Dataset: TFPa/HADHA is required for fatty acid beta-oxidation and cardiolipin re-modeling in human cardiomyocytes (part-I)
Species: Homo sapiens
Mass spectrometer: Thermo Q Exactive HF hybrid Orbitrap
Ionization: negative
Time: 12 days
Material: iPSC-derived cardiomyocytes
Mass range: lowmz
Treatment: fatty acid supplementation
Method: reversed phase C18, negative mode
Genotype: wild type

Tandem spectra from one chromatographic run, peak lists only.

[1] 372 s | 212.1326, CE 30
92.0494: 340
136.0428: 257
141.0005: 270
146.0965: 453
148.1122: 999
156.0115: 197

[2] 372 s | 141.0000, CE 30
96.3851: 937
114.6390: 999

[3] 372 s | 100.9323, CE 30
71.9219: 6
83.9292: 6
89.9118: 6
100.9324: 999

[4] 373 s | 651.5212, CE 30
74.8755: 450
144.8678: 485
327.0309: 529
449.8961: 472
479.8492: 502
591.5599: 999

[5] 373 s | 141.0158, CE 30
102.4092: 929
108.4827: 910
111.7718: 866
128.3920: 999
139.1803: 939

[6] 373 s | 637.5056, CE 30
304.2569: 83
383.9843: 63
505.3217: 999
523.4633: 79
549.8033: 65

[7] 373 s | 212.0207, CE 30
92.0494: 307
134.0270: 61
136.0427: 204
141.0004: 287
146.0965: 510
148.1122: 999
156.0117: 190

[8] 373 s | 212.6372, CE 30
92.0493: 405
93.0525: 122
134.0273: 103
136.0428: 382
137.0459: 52
141.0005: 561
142.0040: 154
146.0965: 556
147.1000: 305
148.1122: 999
149.1157: 721
156.0114: 314
157.0146: 92

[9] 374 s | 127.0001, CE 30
82.8595: 999
106.8951: 994
109.7838: 895
112.4177: 995

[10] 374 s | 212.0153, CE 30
92.0492: 257
134.0273: 52
136.0426: 221
141.0004: 306
146.0966: 458
148.1122: 999
156.0114: 173

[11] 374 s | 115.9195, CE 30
89.0131: 283
99.9246: 85
115.9197: 999

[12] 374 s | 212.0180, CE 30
92.0494: 293
134.0273: 66
136.0428: 198
141.0004: 321
146.0966: 452
148.1122: 999
156.0117: 200

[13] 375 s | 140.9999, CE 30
75.2964: 999
94.2599: 777
95.1249: 876
104.6008: 876

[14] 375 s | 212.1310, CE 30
92.0494: 297
136.0426: 187
141.0004: 288
146.0965: 420
148.1122: 999
156.0116: 179

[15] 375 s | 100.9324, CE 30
99.9246: 637
100.9122: 8
100.9324: 999

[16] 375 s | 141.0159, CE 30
78.5726: 863
80.5655: 813
112.1365: 863
116.8745: 999
121.8122: 809

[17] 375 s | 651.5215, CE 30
118.8687: 122
224.0912: 128
244.8908: 132
336.3282: 207
337.3272: 214
377.7281: 135
396.4042: 133
591.5560: 999

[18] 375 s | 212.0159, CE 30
92.0493: 274
134.0272: 57
136.0428: 213
141.0004: 269
146.0965: 396
148.1122: 999
156.0114: 206

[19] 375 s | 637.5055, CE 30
85.0441: 117
231.9100: 109
257.1047: 124
265.2356: 100
389.1304: 109
505.3233: 999
559.3678: 121
591.5554: 429

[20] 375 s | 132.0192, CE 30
77.0133: 999
91.0289: 465

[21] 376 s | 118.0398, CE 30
91.0287: 651
100.9245: 237
118.0399: 999

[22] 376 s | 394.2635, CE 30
92.8983: 661
94.9646: 999
202.8671: 880
232.0523: 879
237.1720: 854

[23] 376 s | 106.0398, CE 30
73.0507: 33
80.4977: 29
88.7983: 26
90.0083: 45
106.0399: 999

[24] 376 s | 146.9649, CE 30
73.7004: 999
83.2147: 822
111.0422: 894

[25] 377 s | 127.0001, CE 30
70.5110: 849
115.9938: 999

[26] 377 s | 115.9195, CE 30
89.0134: 416
99.9244: 307
115.9195: 999

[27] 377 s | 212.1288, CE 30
92.0493: 279
134.0269: 52
136.0426: 224
141.0004: 305
146.0965: 413
148.1121: 999
156.0114: 206

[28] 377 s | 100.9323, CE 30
99.9246: 648
100.9324: 999

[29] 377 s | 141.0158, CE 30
97.4846: 679
107.6575: 669
141.0198: 999

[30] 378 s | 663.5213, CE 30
304.2395: 855
313.0723: 602
617.5709: 999
625.1449: 773

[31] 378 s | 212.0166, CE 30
92.0492: 295
136.0426: 226
141.0004: 291
146.0966: 450
148.1122: 999
156.0115: 197

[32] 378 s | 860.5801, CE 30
78.9578: 36
140.0107: 30
331.2645: 999
446.3053: 47
464.3151: 119
778.5772: 595

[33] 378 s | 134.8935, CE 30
71.9221: 9
99.9245: 15
134.8935: 999

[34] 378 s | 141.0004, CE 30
101.5747: 955
116.9953: 989
123.2612: 945
132.3312: 999

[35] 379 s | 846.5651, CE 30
78.9578: 32
281.2480: 93
283.2648: 26
303.2343: 22
331.2645: 999
340.3317: 22
446.3040: 25
464.3151: 94
772.5839: 22
778.5779: 435

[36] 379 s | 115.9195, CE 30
85.0179: 58
87.1083: 66
89.0130: 408
99.9246: 118
115.9194: 999

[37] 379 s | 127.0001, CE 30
91.6627: 961
92.1601: 999
93.7083: 943
119.9725: 890
123.3301: 956

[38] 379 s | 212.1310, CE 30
92.0493: 301
136.0427: 210
141.0004: 322
146.0965: 480
148.1122: 999
156.0115: 216

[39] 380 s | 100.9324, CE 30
99.9246: 714
100.9324: 999

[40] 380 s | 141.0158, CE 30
141.0191: 999
141.0442: 355

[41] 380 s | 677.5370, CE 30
104.1289: 871
136.9978: 886
289.0251: 954
464.7749: 999

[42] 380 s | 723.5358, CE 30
99.9245: 25
100.9324: 396
115.9195: 999
116.9275: 36
158.9746: 382

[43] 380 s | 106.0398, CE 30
75.4284: 34
75.4769: 29
80.7809: 31
101.1242: 32
106.0398: 999

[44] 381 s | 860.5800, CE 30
78.9579: 49
112.9847: 39
140.0113: 37
331.2179: 22
331.2645: 999
446.3053: 43
464.3153: 105
778.5776: 460

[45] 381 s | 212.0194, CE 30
92.0493: 270
134.0271: 51
136.0428: 201
141.0005: 314
146.0965: 380
148.1121: 999
156.0115: 189

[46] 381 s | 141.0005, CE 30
77.0395: 713
79.0572: 770
81.0105: 662
82.0690: 767
94.0791: 720
94.1004: 693
100.0629: 675
108.0274: 773
108.8776: 747
109.1191: 754
114.0082: 999
125.1449: 832

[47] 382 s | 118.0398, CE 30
91.0288: 433
118.0398: 999

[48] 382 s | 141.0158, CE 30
102.5426: 483
110.9270: 489
141.0193: 999

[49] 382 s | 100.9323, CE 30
99.9246: 743
100.9324: 999

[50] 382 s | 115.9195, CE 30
89.0132: 384
99.9246: 156
115.9196: 999

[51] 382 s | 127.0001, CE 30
76.0448: 899
79.0106: 842
83.8992: 886
91.1081: 833
92.8713: 999
110.9275: 770
115.9429: 818

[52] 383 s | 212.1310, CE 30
92.0493: 294
134.0269: 63
136.0426: 219
141.0006: 296
146.0966: 414
148.1122: 999
156.0116: 229

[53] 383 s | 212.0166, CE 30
92.0492: 257
134.0272: 63
136.0424: 197
141.0005: 318
146.0965: 415
148.1122: 999
156.0115: 194

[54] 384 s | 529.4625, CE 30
132.3623: 15
220.6765: 12
529.4630: 999

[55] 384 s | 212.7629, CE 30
92.0493: 157
93.0526: 173
136.0426: 128
137.0455: 75
141.0002: 119
142.0040: 197
147.0999: 475
148.1121: 74
149.1157: 999
156.0116: 84
157.0153: 101

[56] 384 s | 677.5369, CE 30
93.1600: 227
102.4133: 208
112.9846: 999
140.1404: 253
220.6670: 395
248.4047: 247
428.1570: 216

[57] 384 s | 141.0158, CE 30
103.8040: 430
123.2738: 478
129.2308: 481
141.0197: 999

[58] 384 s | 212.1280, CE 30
92.0494: 263
134.0269: 51
136.0428: 217
141.0004: 301
146.0964: 450
148.1122: 999
156.0117: 209

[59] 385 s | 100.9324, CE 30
99.9246: 795
100.9323: 999

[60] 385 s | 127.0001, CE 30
84.1332: 971
98.7703: 999
